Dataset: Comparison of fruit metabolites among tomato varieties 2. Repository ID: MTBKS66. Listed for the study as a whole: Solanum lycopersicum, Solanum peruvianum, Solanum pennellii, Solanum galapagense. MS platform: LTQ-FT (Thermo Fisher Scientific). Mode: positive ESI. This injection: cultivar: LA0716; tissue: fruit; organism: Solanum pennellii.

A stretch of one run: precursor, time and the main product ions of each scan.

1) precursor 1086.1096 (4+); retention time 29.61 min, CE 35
mz[710.3539]=9
mz[713.9659]=39
mz[767.0237]=23
mz[769.3440]=10
mz[778.0692]=32
mz[834.6226]=12
mz[948.2208]=23
mz[1029.6431]=19
mz[1044.8247]=29
mz[1209.5222]=26
mz[1210.3944]=9
mz[1228.9531]=16
mz[1264.4153]=15
mz[1393.8568]=26
mz[1404.9116]=100
mz[1457.9132]=29
mz[1566.3588]=38
mz[1566.9713]=63

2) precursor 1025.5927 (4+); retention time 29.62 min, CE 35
mz[588.4474]=22
mz[702.2403]=10
mz[716.5029]=40
mz[734.2437]=100
mz[766.5685]=12
mz[788.3192]=10
mz[800.9624]=12
mz[845.3337]=18
mz[863.3678]=85
mz[896.1567]=56
mz[942.8701]=12
mz[1051.3237]=28
mz[1107.2471]=28
mz[1135.5989]=21
mz[1171.7056]=7
mz[1248.3936]=20
mz[1339.2423]=8
mz[1445.9276]=11

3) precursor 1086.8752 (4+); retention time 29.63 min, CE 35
mz[714.1405]=39
mz[767.1237]=22
mz[778.1850]=22
mz[1029.7068]=17
mz[1030.4286]=11
mz[1044.6398]=15
mz[1045.3418]=24
mz[1209.5542]=19
mz[1210.5548]=18
mz[1229.2271]=14
mz[1394.0115]=17
mz[1394.6915]=16
mz[1404.9913]=48
mz[1405.8496]=78
mz[1458.1287]=14
mz[1458.9518]=22
mz[1566.4696]=21
mz[1567.4789]=100

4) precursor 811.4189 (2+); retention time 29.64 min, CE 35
mz[666.2808]=17
mz[680.3889]=65
mz[681.5214]=3
mz[722.4136]=3
mz[723.0604]=13
mz[728.1150]=6
mz[736.7714]=100
mz[737.5251]=39
mz[788.4703]=21
mz[793.2939]=6
mz[794.0003]=7
mz[802.4631]=3
mz[1065.4814]=4
mz[1066.4053]=6
mz[1164.4924]=8
mz[1165.5308]=20
mz[1166.5455]=6
mz[1222.5249]=8

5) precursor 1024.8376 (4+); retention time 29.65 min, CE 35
mz[555.9476]=94
mz[644.2742]=100
mz[730.0427]=66
mz[746.5015]=57
mz[844.1991]=19
mz[942.2991]=50
mz[999.4014]=41
mz[1002.3168]=97
mz[1007.1377]=36
mz[1106.0312]=59
mz[1221.7335]=17
mz[1226.5466]=39
mz[1304.8549]=50

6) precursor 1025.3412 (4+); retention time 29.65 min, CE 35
mz[588.1862]=8
mz[614.4603]=7
mz[716.3865]=32
mz[725.4397]=9
mz[733.8059]=13
mz[734.4250]=46
mz[788.4108]=18
mz[800.5730]=10
mz[845.2366]=24
mz[863.2715]=100
mz[894.8882]=5
mz[896.4541]=40
mz[905.5951]=12
mz[987.3618]=7
mz[1001.5509]=6
mz[1097.9316]=8
mz[1240.0249]=8
mz[1248.4573]=16

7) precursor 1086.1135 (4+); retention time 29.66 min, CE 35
mz[605.3834]=16
mz[710.6774]=17
mz[714.1938]=19
mz[769.5566]=21
mz[777.8580]=22
mz[778.6085]=19
mz[937.0533]=14
mz[1029.5789]=36
mz[1044.9452]=50
mz[1135.9882]=14
mz[1209.5461]=26
mz[1210.5631]=17
mz[1394.3372]=17
mz[1405.0826]=100
mz[1405.9000]=31
mz[1458.2244]=26
mz[1566.5261]=62
mz[1567.3630]=58

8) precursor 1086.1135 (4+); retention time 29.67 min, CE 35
mz[605.3779]=21
mz[653.8831]=11
mz[713.8857]=37
mz[766.7579]=23
mz[777.9530]=33
mz[948.0551]=16
mz[972.6140]=17
mz[983.4694]=12
mz[1029.4960]=39
mz[1044.5439]=49
mz[1209.6104]=64
mz[1228.6343]=10
mz[1360.7235]=13
mz[1393.4602]=23
mz[1396.1240]=14
mz[1404.6619]=100
mz[1426.7488]=19
mz[1566.3187]=97

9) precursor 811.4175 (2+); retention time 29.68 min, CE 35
mz[666.3764]=9
mz[680.2192]=37
mz[681.0126]=12
mz[722.8188]=9
mz[723.6179]=4
mz[727.9797]=4
mz[736.9091]=100
mz[737.9431]=4
mz[788.4910]=14
mz[793.6638]=9
mz[1065.4607]=4
mz[1066.4520]=5
mz[1164.5024]=5
mz[1165.4695]=13
mz[1166.5288]=5
mz[1222.4622]=5
mz[1223.4747]=3

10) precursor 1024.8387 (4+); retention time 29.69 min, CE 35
mz[475.6059]=20
mz[525.4052]=38
mz[567.3411]=19
mz[599.6493]=13
mz[622.2644]=56
mz[700.4791]=26
mz[713.5312]=14
mz[744.6792]=19
mz[844.4376]=10
mz[914.2279]=16
mz[924.1918]=44
mz[988.4968]=15
mz[997.8218]=11
mz[1248.0190]=100
mz[1249.7661]=83

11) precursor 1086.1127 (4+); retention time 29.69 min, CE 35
mz[548.8131]=12
mz[597.4365]=11
mz[653.9327]=24
mz[714.0064]=18
mz[777.9310]=10
mz[965.6309]=9
mz[983.2034]=10
mz[1029.4836]=22
mz[1044.5264]=16
mz[1209.4302]=18
mz[1393.5505]=18
mz[1396.5752]=9
mz[1404.5851]=100
mz[1426.5370]=15
mz[1457.6993]=24
mz[1461.2268]=13
mz[1566.3693]=95
mz[1622.6512]=9

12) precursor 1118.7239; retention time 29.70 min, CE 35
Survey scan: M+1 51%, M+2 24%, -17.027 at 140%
mz[360.1859]=47
mz[521.4348]=34
mz[694.3506]=15
mz[824.9554]=37
mz[827.6064]=37
mz[1000.5997]=14
mz[1040.3427]=64
mz[1060.8595]=21
mz[1063.0828]=100

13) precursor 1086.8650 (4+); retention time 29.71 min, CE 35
mz[714.1585]=20
mz[767.4412]=13
mz[769.5397]=13
mz[777.7611]=14
mz[778.5138]=39
mz[955.6329]=12
mz[1029.8899]=22
mz[1045.1006]=45
mz[1209.5879]=20
mz[1210.5410]=14
mz[1229.8638]=17
mz[1394.4058]=46
mz[1404.5917]=17
mz[1405.4229]=100
mz[1406.1780]=22
mz[1458.7218]=13
mz[1566.9679]=65
mz[1567.7013]=34

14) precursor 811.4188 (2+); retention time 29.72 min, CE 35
mz[666.1733]=15
mz[667.0054]=5
mz[680.2427]=42
mz[680.9273]=12
mz[722.7869]=7
mz[728.0110]=6
mz[736.9262]=100
mz[738.0012]=6
mz[788.3543]=15
mz[789.1525]=7
mz[793.6236]=7
mz[802.1951]=4
mz[1065.4517]=4
mz[1066.4355]=5
mz[1164.4633]=6
mz[1165.4873]=17
mz[1166.5741]=5
mz[1222.5759]=5

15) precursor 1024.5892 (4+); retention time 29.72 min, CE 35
mz[669.8123]=43
mz[698.4810]=43
mz[734.1785]=53
mz[735.4552]=38
mz[792.1429]=100
mz[913.1490]=24
mz[913.9116]=34
mz[943.0625]=80
mz[993.2413]=31
mz[1000.8156]=32
mz[1007.9958]=21
mz[1049.0210]=29
mz[1098.5509]=26
mz[1107.1626]=57
mz[1127.1531]=20
mz[1211.5686]=45
mz[1243.6833]=52
mz[1248.8698]=79

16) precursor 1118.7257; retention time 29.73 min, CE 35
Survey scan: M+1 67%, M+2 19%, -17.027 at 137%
mz[548.4086]=16
mz[706.7304]=9
mz[887.2898]=100
mz[906.2080]=16
mz[917.9391]=33
mz[956.0377]=54
mz[1008.8088]=84
mz[1014.3987]=42
mz[1074.8043]=42

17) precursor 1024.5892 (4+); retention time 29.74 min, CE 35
mz[337.2641]=41
mz[788.1207]=43
mz[812.8651]=88
mz[892.0576]=100
mz[1007.4694]=38

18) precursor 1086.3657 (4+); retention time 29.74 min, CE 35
mz[605.5662]=17
mz[710.6429]=19
mz[714.1479]=43
mz[767.1571]=28
mz[769.3167]=25
mz[778.1794]=51
mz[834.7251]=19
mz[948.3751]=37
mz[1029.9375]=51
mz[1045.2936]=74
mz[1209.5109]=31
mz[1210.5104]=24
mz[1394.6754]=21
mz[1404.9750]=76
mz[1405.9742]=95
mz[1458.4973]=32
mz[1566.7435]=56
mz[1567.4049]=100

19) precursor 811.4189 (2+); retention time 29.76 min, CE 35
mz[666.1539]=9
mz[680.2465]=39
mz[680.9853]=10
mz[722.8980]=15
mz[736.9675]=100
mz[737.9293]=6
mz[788.5313]=19
mz[793.5629]=8
mz[995.4518]=3
mz[1065.5879]=3
mz[1066.3533]=6
mz[1164.3850]=5
mz[1165.4716]=15
mz[1166.4513]=5
mz[1222.5465]=7
mz[1223.5347]=3

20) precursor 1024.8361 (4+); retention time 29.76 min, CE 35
mz[376.7303]=13
mz[587.3988]=52
mz[695.1741]=33
mz[752.3820]=42
mz[832.3595]=40
mz[844.2314]=38
mz[894.3225]=15
mz[896.5673]=41
mz[922.8138]=100
mz[932.4740]=30
mz[975.0720]=64
mz[1006.8359]=16
mz[1127.5034]=20
mz[1199.4775]=54
mz[1249.3794]=74
mz[1296.9501]=16
mz[1348.8358]=21

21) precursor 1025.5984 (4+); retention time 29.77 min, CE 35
mz[556.3053]=34
mz[560.8273]=39
mz[687.7892]=34
mz[734.3618]=35
mz[863.5012]=98
mz[914.6447]=30
mz[942.6829]=100
mz[943.6132]=37
mz[963.1436]=31
mz[1000.2003]=82
mz[1107.1040]=31
mz[1134.5032]=30
mz[1155.3857]=64
mz[1156.2119]=66
mz[1157.5393]=34
mz[1240.4331]=36
mz[1248.8949]=84
mz[1312.6591]=43

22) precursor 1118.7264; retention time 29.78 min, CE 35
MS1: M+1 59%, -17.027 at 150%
mz[539.1190]=14
mz[681.4948]=18
mz[794.2818]=28
mz[815.2010]=12
mz[956.7804]=100
mz[989.6602]=10
mz[1100.0809]=15

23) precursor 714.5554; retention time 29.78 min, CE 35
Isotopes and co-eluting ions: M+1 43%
mz[206.0828]=19
mz[225.0847]=10
mz[244.9548]=17
mz[265.1782]=16
mz[427.4756]=12
mz[437.2153]=9
mz[486.3649]=72
mz[534.2582]=30
mz[552.2878]=35
mz[573.4805]=100
mz[601.0333]=17
mz[602.0032]=11
mz[621.3476]=9
mz[633.3915]=11
mz[637.8448]=31
mz[696.3954]=60
mz[697.3394]=52
mz[704.8165]=9

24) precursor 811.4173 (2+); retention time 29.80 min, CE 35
mz[666.1570]=12
mz[666.9434]=4
mz[680.2358]=43
mz[680.9859]=16
mz[722.8014]=10
mz[723.4707]=5
mz[728.1299]=6
mz[736.8163]=100
mz[737.5019]=21
mz[788.5562]=19
mz[793.5869]=7
mz[802.1370]=3
mz[1065.5208]=4
mz[1066.4541]=6
mz[1164.7223]=8
mz[1165.5417]=17
mz[1166.5088]=5
mz[1222.5389]=8

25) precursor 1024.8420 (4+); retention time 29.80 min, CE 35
mz[348.2109]=32
mz[582.4712]=27
mz[678.6346]=17
mz[679.4048]=20
mz[716.3248]=39
mz[717.5864]=39
mz[841.4852]=23
mz[843.7201]=55
mz[864.0043]=75
mz[879.5527]=25
mz[895.2949]=33
mz[943.0541]=52
mz[1007.1799]=71
mz[1007.9087]=49
mz[1189.9559]=100
mz[1349.7001]=48
mz[1396.6661]=34
mz[1470.6653]=10

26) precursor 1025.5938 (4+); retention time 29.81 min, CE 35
mz[615.0928]=27
mz[734.3710]=32
mz[819.3528]=28
mz[822.3940]=42
mz[863.5145]=56
mz[879.2537]=89
mz[915.2806]=32
mz[923.3909]=32
mz[932.1127]=43
mz[943.5902]=100
mz[963.2544]=26
mz[999.8215]=36
mz[1107.0895]=100
mz[1155.1960]=38
mz[1156.1433]=31
mz[1171.1400]=49
mz[1226.8788]=39
mz[1394.2510]=51

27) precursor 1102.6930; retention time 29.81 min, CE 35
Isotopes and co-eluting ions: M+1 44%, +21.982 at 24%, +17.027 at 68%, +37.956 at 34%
mz[339.1951]=9
mz[391.4437]=7
mz[485.4314]=16
mz[486.2969]=16
mz[504.2881]=7
mz[607.2812]=6
mz[608.3207]=5
mz[632.2228]=5
mz[647.1973]=16
mz[648.2770]=32
mz[665.2727]=80
mz[666.2955]=100
mz[746.5428]=6
mz[892.4589]=10
mz[893.3395]=8
mz[971.2671]=9
mz[1044.4365]=27
mz[1084.6970]=61

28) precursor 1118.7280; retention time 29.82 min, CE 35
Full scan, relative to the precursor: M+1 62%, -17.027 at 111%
mz[447.1017]=100
mz[836.5278]=48
mz[872.1517]=15
mz[914.4917]=13
mz[946.9047]=38
mz[989.1102]=44
mz[996.5651]=16
mz[1019.7443]=45

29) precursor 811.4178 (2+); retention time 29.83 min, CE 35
mz[666.2118]=18
mz[667.0132]=5
mz[680.2305]=52
mz[681.0809]=16
mz[722.7925]=12
mz[723.4290]=5
mz[728.5336]=6
mz[736.7844]=100
mz[737.4843]=40
mz[788.3065]=15
mz[789.0250]=8
mz[793.6514]=11
mz[802.1409]=5
mz[1066.5051]=8
mz[1164.5497]=11
mz[1165.5620]=22
mz[1166.6422]=5
mz[1222.6343]=7

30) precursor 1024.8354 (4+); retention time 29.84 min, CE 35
mz[396.5109]=33
mz[664.2104]=87
mz[682.5287]=37
mz[696.5236]=55
mz[735.8970]=20
mz[820.3854]=66
mz[861.4690]=40
mz[869.3833]=42
mz[887.8278]=63
mz[896.2155]=86
mz[904.3704]=100
mz[913.5640]=55
mz[992.4724]=32
mz[1007.4323]=44
mz[1108.2477]=35
mz[1187.0404]=94
mz[1203.6389]=41
mz[1249.4000]=36

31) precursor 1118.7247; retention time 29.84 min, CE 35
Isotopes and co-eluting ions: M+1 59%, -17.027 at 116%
mz[346.1676]=42
mz[679.3291]=42
mz[733.5681]=19
mz[792.7051]=22
mz[863.7373]=39
mz[884.8469]=100
mz[943.9564]=41
mz[956.3788]=19
mz[957.0671]=11
mz[959.3672]=9
mz[969.0128]=19
mz[1030.6855]=48

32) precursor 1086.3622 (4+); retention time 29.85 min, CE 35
mz[654.0663]=11
mz[713.9897]=18
mz[766.9430]=18
mz[768.9757]=11
mz[778.2430]=19
mz[876.9104]=9
mz[891.2838]=8
mz[948.4437]=8
mz[1029.4635]=28
mz[1044.8596]=27
mz[1209.5353]=18
mz[1210.4670]=8
mz[1228.8142]=9
mz[1393.6995]=23
mz[1405.0363]=100
mz[1405.9570]=9
mz[1457.7218]=24
mz[1566.4138]=77

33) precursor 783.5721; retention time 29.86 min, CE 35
mz[351.2390]=53
mz[454.9677]=33
mz[458.9887]=29
mz[501.9316]=32
mz[505.4434]=53
mz[521.2630]=36
mz[579.6070]=41
mz[603.1149]=39
mz[624.6914]=26
mz[649.3234]=44
mz[671.3688]=37
mz[692.3685]=64
mz[708.9258]=63
mz[723.2043]=64
mz[746.9459]=29
mz[755.1381]=22
mz[765.1370]=100
mz[765.9373]=52

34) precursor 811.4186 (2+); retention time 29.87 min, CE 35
mz[665.7559]=5
mz[666.5973]=12
mz[680.2437]=54
mz[681.0603]=14
mz[722.5157]=5
mz[723.1556]=10
mz[728.1029]=7
mz[736.7797]=100
mz[737.4516]=29
mz[788.5059]=23
mz[793.7067]=11
mz[995.3593]=4
mz[1065.4907]=4
mz[1066.4734]=6
mz[1164.5551]=9
mz[1165.5112]=17
mz[1166.5320]=6
mz[1222.5554]=6

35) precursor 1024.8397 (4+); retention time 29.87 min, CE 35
mz[471.1963]=11
mz[556.1753]=16
mz[580.2509]=32
mz[640.6672]=26
mz[682.6228]=100
mz[719.2928]=23
mz[844.3553]=23
mz[851.2091]=83
mz[863.6356]=26
mz[890.1259]=46
mz[914.6813]=25
mz[943.3427]=50
mz[978.2866]=15
mz[1198.4106]=37
mz[1199.2484]=28
mz[1239.7061]=6

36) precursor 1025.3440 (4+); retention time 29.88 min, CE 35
mz[557.5134]=22
mz[622.8829]=25
mz[714.4768]=18
mz[826.9497]=36
mz[851.1334]=48
mz[862.8572]=61
mz[863.6061]=35
mz[870.3649]=55
mz[893.7935]=25
mz[943.4092]=17
mz[951.4655]=27
mz[1001.4980]=22
mz[1098.0554]=100
mz[1106.4595]=37
mz[1155.0868]=20
mz[1249.1830]=37
mz[1340.9506]=33
mz[1596.8798]=15

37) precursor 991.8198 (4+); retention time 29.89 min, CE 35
mz[715.2449]=43
mz[716.2705]=7
mz[784.3195]=6
mz[902.7661]=35
mz[918.5905]=9
mz[924.0292]=7
mz[932.2568]=8
mz[1064.1516]=51
mz[1083.7249]=100
mz[1085.1169]=7
mz[1113.6956]=51
mz[1121.2236]=7
mz[1122.4448]=6
mz[1159.2412]=24
mz[1169.9351]=10
mz[1170.8273]=6
mz[1198.6774]=49
mz[1353.3843]=23

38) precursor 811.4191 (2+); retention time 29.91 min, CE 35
mz[666.4545]=10
mz[680.3907]=64
mz[722.9199]=14
mz[727.7542]=5
mz[728.6495]=5
mz[736.4622]=18
mz[737.0892]=100
mz[788.2899]=13
mz[788.9917]=8
mz[793.5556]=8
mz[995.4973]=4
mz[1065.4078]=5
mz[1066.4928]=6
mz[1164.5332]=8
mz[1165.5201]=17
mz[1166.6328]=5
mz[1221.6505]=4
mz[1222.5229]=8

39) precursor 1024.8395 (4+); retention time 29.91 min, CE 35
mz[372.4399]=17
mz[487.0670]=16
mz[556.3106]=13
mz[635.2740]=94
mz[681.2661]=29
mz[716.8333]=10
mz[873.9427]=9
mz[941.7892]=50
mz[989.4580]=29
mz[1087.4619]=15
mz[1227.3469]=100
mz[1248.4731]=28
mz[1387.5082]=48
mz[1396.1859]=74

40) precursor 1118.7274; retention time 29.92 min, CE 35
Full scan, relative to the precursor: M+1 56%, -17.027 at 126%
mz[412.3638]=37
mz[498.1131]=78
mz[501.3387]=33
mz[629.4689]=66
mz[744.0856]=18
mz[794.5486]=24
mz[938.8269]=54
mz[954.4039]=22
mz[955.2089]=95
mz[956.4109]=75
mz[979.6627]=18
mz[985.5305]=47
mz[1009.3917]=100
mz[1025.2822]=29
mz[1043.8663]=18
mz[1049.3772]=18
mz[1100.2037]=33

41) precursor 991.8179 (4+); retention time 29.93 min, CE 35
mz[488.2465]=11
mz[715.3156]=42
mz[784.2754]=21
mz[812.6610]=9
mz[902.5304]=32
mz[923.4219]=27
mz[932.0541]=19
mz[932.8429]=14
mz[973.0282]=14
mz[1063.9907]=50
mz[1083.5457]=100
mz[1113.4965]=36
mz[1121.0922]=27
mz[1122.7452]=11
mz[1159.2595]=28
mz[1169.9099]=8
mz[1198.7754]=36
mz[1353.2523]=34

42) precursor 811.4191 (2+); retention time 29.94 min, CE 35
mz[666.2559]=10
mz[667.0403]=4
mz[680.3751]=53
mz[723.0052]=13
mz[727.8775]=4
mz[728.5085]=4
mz[736.4286]=15
mz[737.0869]=100
mz[788.5568]=20
mz[794.0068]=7
mz[802.1940]=3
mz[995.4208]=4
mz[1065.4065]=3
mz[1066.4775]=7
mz[1164.6287]=9
mz[1165.5251]=15
mz[1166.5056]=5
mz[1222.5065]=6

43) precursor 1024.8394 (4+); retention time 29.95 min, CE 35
mz[551.1000]=9
mz[733.8961]=22
mz[734.6395]=18
mz[818.4501]=13
mz[845.0737]=32
mz[862.1771]=48
mz[863.3918]=32
mz[942.5193]=43
mz[944.0089]=85
mz[954.2466]=77
mz[1001.1694]=72
mz[1004.2572]=58
mz[1048.3625]=21
mz[1183.8538]=13
mz[1212.3473]=49
mz[1248.3525]=100

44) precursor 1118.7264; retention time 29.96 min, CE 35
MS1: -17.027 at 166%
mz[445.2495]=37
mz[568.0076]=97
mz[744.2352]=44
mz[775.1689]=28
mz[776.4529]=52
mz[794.2350]=19
mz[836.8472]=17
mz[905.4696]=39
mz[926.2557]=90
mz[956.0631]=100
mz[1086.2908]=27

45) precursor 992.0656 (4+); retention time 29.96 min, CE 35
mz[715.2584]=42
mz[902.6740]=40
mz[909.9449]=9
mz[918.7856]=6
mz[932.1439]=10
mz[935.5057]=8
mz[1063.9800]=41
mz[1064.7246]=12
mz[1083.7363]=100
mz[1084.9115]=15
mz[1113.5090]=17
mz[1114.2167]=10
mz[1121.2465]=13
mz[1122.4940]=9
mz[1159.3801]=38
mz[1170.2548]=20
mz[1198.6709]=35
mz[1353.3433]=17

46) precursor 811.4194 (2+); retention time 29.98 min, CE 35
mz[666.1962]=11
mz[667.0258]=4
mz[680.2648]=49
mz[681.0153]=16
mz[723.0160]=18
mz[728.0200]=8
mz[736.7763]=100
mz[737.5211]=36
mz[788.5335]=22
mz[793.7637]=12
mz[995.4728]=5
mz[1065.3641]=4
mz[1066.4497]=8
mz[1164.5955]=10
mz[1165.4874]=17
mz[1166.5199]=7
mz[1221.5591]=4
mz[1222.5382]=8

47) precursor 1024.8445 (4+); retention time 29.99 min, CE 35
mz[635.9379]=24
mz[714.1992]=27
mz[841.3221]=44
mz[844.4952]=20
mz[870.6940]=18
mz[874.3835]=33
mz[875.4109]=42
mz[876.9678]=24
mz[943.2161]=33
mz[979.2936]=40
mz[1098.0717]=23
mz[1106.8972]=100
mz[1161.6263]=71
mz[1175.5199]=27
mz[1248.2388]=30
mz[1249.5608]=48
mz[1261.5112]=36
mz[1532.9489]=53

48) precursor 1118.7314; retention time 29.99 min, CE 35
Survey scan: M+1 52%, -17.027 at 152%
mz[615.3564]=22
mz[666.1667]=23
mz[703.4084]=28
mz[704.2926]=12
mz[792.4281]=15
mz[794.3654]=20
mz[799.0468]=7
mz[956.1803]=100
mz[1034.0087]=32
mz[1075.5906]=15

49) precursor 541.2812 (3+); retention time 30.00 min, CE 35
mz[491.3715]=12
mz[509.8121]=11
mz[525.5923]=7
mz[679.9332]=4
mz[736.5307]=100

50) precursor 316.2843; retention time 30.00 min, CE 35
mz[245.2614]=3
mz[262.2964]=6
mz[263.2291]=4
mz[280.2811]=82
mz[298.2628]=100
mz[302.1951]=5

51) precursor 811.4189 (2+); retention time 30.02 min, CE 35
mz[666.2256]=9
mz[667.0307]=4
mz[680.2338]=38
mz[680.9594]=12
mz[722.8002]=8
mz[723.7112]=4
mz[736.9116]=100
mz[737.9633]=4
mz[788.2772]=12
mz[789.0263]=6
mz[793.6685]=7
mz[794.3587]=4
mz[1065.4368]=3
mz[1066.5249]=6
mz[1164.5046]=7
mz[1165.5062]=16
mz[1166.4744]=4
mz[1222.4941]=6

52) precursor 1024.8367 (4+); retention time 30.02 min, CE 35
mz[456.2459]=14
mz[480.2504]=13
mz[559.7470]=27
mz[697.6378]=11
mz[700.1762]=42
mz[730.5590]=13
mz[734.5343]=27
mz[874.6521]=31
mz[889.8864]=12
mz[925.9224]=47
mz[953.1809]=22
mz[991.4176]=100
mz[999.0027]=58
mz[1113.2841]=13
mz[1249.2533]=37

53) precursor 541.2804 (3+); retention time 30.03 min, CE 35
mz[491.3423]=13
mz[497.8695]=6
mz[509.6979]=11
mz[525.6062]=6
mz[680.1034]=5
mz[736.5129]=100
mz[737.4205]=4

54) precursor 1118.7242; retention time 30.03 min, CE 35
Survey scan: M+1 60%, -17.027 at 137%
mz[394.0049]=34
mz[609.1704]=23
mz[682.1141]=89
mz[792.3282]=67
mz[794.3175]=100
mz[954.2673]=61
mz[956.4276]=60
mz[1011.4907]=31
mz[1100.4565]=49

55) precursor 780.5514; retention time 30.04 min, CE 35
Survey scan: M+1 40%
mz[282.1778]=26
mz[383.3102]=55
mz[469.2717]=32
mz[500.3463]=49
mz[520.5633]=34
mz[554.1413]=29
mz[618.6528]=39
mz[662.6401]=100
mz[666.8932]=28
mz[680.4553]=26
mz[682.2414]=36
mz[697.1932]=82
mz[713.4639]=26
mz[716.4321]=71
mz[730.5821]=27
mz[744.3109]=50
mz[751.1988]=30
mz[771.8105]=38

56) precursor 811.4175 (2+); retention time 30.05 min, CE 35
mz[666.5058]=12
mz[680.2540]=50
mz[680.9508]=15
mz[723.0746]=11
mz[728.0516]=6
mz[736.4252]=26
mz[737.0311]=100
mz[738.0079]=4
mz[788.5007]=23
mz[793.8162]=14
mz[801.8715]=4
mz[995.5208]=4
mz[1066.4102]=6
mz[1164.5869]=9
mz[1165.5430]=19
mz[1166.5731]=5
mz[1222.5540]=6

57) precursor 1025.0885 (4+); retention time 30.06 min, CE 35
mz[429.4618]=29
mz[736.0521]=33
mz[787.8728]=23
mz[864.0657]=100
mz[878.2373]=85
mz[893.9729]=63
mz[913.5377]=17
mz[942.7489]=99
mz[943.4540]=28
mz[999.9271]=22
mz[1097.7914]=41
mz[1106.6045]=44
mz[1155.8218]=83
mz[1171.0405]=41
mz[1227.0059]=68
mz[1281.0571]=38
mz[1318.4213]=32
mz[1445.7804]=52

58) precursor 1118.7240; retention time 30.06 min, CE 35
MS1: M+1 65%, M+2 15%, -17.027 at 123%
mz[372.3486]=24
mz[632.5400]=14
mz[775.5253]=53
mz[794.3915]=52
mz[829.3391]=100
mz[855.3210]=10
mz[942.4060]=32
mz[958.0596]=31
mz[986.5262]=29
mz[1031.8916]=21

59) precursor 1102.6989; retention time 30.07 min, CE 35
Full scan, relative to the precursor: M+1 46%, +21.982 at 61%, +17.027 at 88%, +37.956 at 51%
mz[339.3078]=6
mz[391.3470]=6
mz[485.2842]=14
mz[486.2105]=23
mz[607.3433]=9
mz[608.3923]=15
mz[647.3296]=15
mz[648.3772]=32
mz[665.2714]=62
mz[666.2605]=100
mz[874.3896]=5
mz[892.3635]=14
mz[893.3550]=3
mz[971.5201]=5
mz[989.5344]=5
mz[1043.3918]=4
mz[1044.3785]=28
mz[1084.5334]=47

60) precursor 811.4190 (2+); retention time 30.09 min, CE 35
mz[665.7580]=5
mz[666.4246]=12
mz[680.4508]=63
mz[722.7729]=12
mz[723.4539]=5
mz[728.2100]=9
mz[736.7505]=100
mz[737.4675]=31
mz[788.5180]=25
mz[793.3669]=6
mz[794.0533]=6
mz[995.5057]=4
mz[1065.4854]=5
mz[1066.5177]=8
mz[1164.4785]=8
mz[1165.5297]=18
mz[1166.6237]=6
mz[1222.5557]=7
